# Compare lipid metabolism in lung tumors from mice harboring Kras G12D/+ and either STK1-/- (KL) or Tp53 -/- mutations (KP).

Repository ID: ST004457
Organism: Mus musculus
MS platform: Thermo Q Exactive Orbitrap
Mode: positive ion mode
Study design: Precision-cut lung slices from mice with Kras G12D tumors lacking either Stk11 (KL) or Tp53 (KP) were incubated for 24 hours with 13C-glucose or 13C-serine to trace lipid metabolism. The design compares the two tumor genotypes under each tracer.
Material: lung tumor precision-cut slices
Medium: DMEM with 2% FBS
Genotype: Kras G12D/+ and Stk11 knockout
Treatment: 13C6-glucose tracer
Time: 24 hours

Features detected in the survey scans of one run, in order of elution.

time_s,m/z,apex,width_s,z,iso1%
699,664.491,4.3e6,4,1,45
699,1445.040,2.4e6,6,1,45
699,704.523,2.1e6,6,-,-
699,736.584,1.6e6,2,-,-
699,610.567,1.6e6,4,-,-
699,1494.051,1.6e6,5,1,102
699,935.633,1.2e6,4,-,-
699,883.593,1.1e6,3,-,-
699,773.611,8.1e5,9,-,-
700,814.559,6.7e6,5,1,48
700,747.563,6.4e6,4,1,40
700,608.560,5.1e6,4,1,37
700,791.532,4.0e6,4,1,34
700,800.610,2.1e6,4,-,-
700,1565.129,1.8e6,4,1,82
700,771.604,1.5e6,4,-,-
700,667.501,1.4e6,5,-,-
700,901.805,1.2e6,6,-,-
700,907.794,9.2e5,4,-,-
700,925.805,8.6e5,5,-,-
700,777.564,5.2e6,4,1,54
700,767.530,2.8e6,5,1,43
700,818.569,2.6e6,5,1,36
700,1455.141,2.0e6,4,-,-
700,949.788,1.8e6,4,-,-
700,723.517,1.5e6,4,-,-
700,726.507,1.0e6,3,-,-
700,895.757,8.6e5,3,-,-
701,696.496,8.2e6,3,1,48
701,525.536,5.6e6,4,1,32
701,543.547,4.4e6,4,1,37
701,1448.117,2.9e6,4,1,90
701,1470.052,1.7e6,7,1,67
701,788.559,1.3e6,3,1,62
701,1521.072,1.1e6,4,-,-
701,678.543,9.7e5,4,-,-
701,803.605,8.8e5,4,-,-
701,1539.113,6.2e6,10,1,51
701,740.522,5.1e6,5,1,66
701,518.493,3.3e6,4,1,43
701,1451.128,3.2e6,3,1,68
701,1476.095,2.5e6,6,1,65
701,1447.115,1.8e6,3,-,-
701,743.532,1.4e6,6,-,-
701,872.760,1.3e6,6,-,-
701,1509.110,1.3e6,3,1,107
701,1501.100,1.0e6,2,-,-
701,672.495,9.1e5,4,-,-
702,1435.120,3.6e6,6,1,91
702,716.558,3.2e6,10,-,-
702,536.503,2.5e6,4,1,34
702,1461.134,1.2e6,4,-,-
702,1543.133,1.1e6,3,-,-
702,1428.039,9.8e5,4,-,-
702,1475.136,7.7e6,6,-,-
702,758.640,4.4e6,5,-,-
702,755.629,3.6e6,7,-,-
702,756.634,3.4e6,7,-,-
702,760.647,2.7e6,7,-,-
702,754.626,2.7e6,5,-,-
703,1481.157,8.4e6,6,1,68
703,757.635,5.0e6,6,-,-
703,761.651,3.5e6,6,1,46
703,753.623,3.3e6,7,-,-
703,1489.183,2.4e6,5,-,-
703,1491.190,2.0e6,5,1,89
703,1473.068,1.4e6,7,-,-
703,1470.193,9.5e5,4,-,-
703,791.561,6.0e6,10,1,36
703,1473.129,4.0e6,6,-,-
704,738.571,7.4e6,9,-,-
704,759.643,4.8e6,6,-,-
704,740.579,7.8e6,8,-,-
704,1109.818,1.8e6,4,-,-
705,1474.133,5.5e6,6,-,-
705,1490.187,1.7e6,6,-,-
705,1426.066,1.7e6,4,-,-
705,1472.065,1.5e6,8,-,-
706,1522.106,2.7e6,7,1,89
706,746.512,2.2e6,3,-,-
706,549.487,1.5e6,4,-,-
706,1110.319,1.3e6,4,-,-
706,924.783,1.1e6,4,-,-
706,974.817,1.0e6,5,-,-
706,751.528,1.0e6,4,-,-
706,1422.053,7.5e6,4,1,106
706,739.575,6.6e6,9,-,-
706,770.569,3.8e6,6,-,-
706,717.561,1.4e6,8,-,-
706,791.578,1.2e6,5,-,-
706,790.574,1.1e6,7,-,-
706,1545.091,9.6e5,14,-,-
707,1452.098,6.3e6,8,1,84
707,693.516,4.4e6,6,1,33
707,820.738,4.3e6,5,1,77
707,856.583,4.2e6,6,-,-
707,794.569,4.1e6,8,1,63
707,816.619,2.3e6,7,-,-
707,841.577,2.2e6,9,-,-
707,770.509,1.8e6,8,-,-
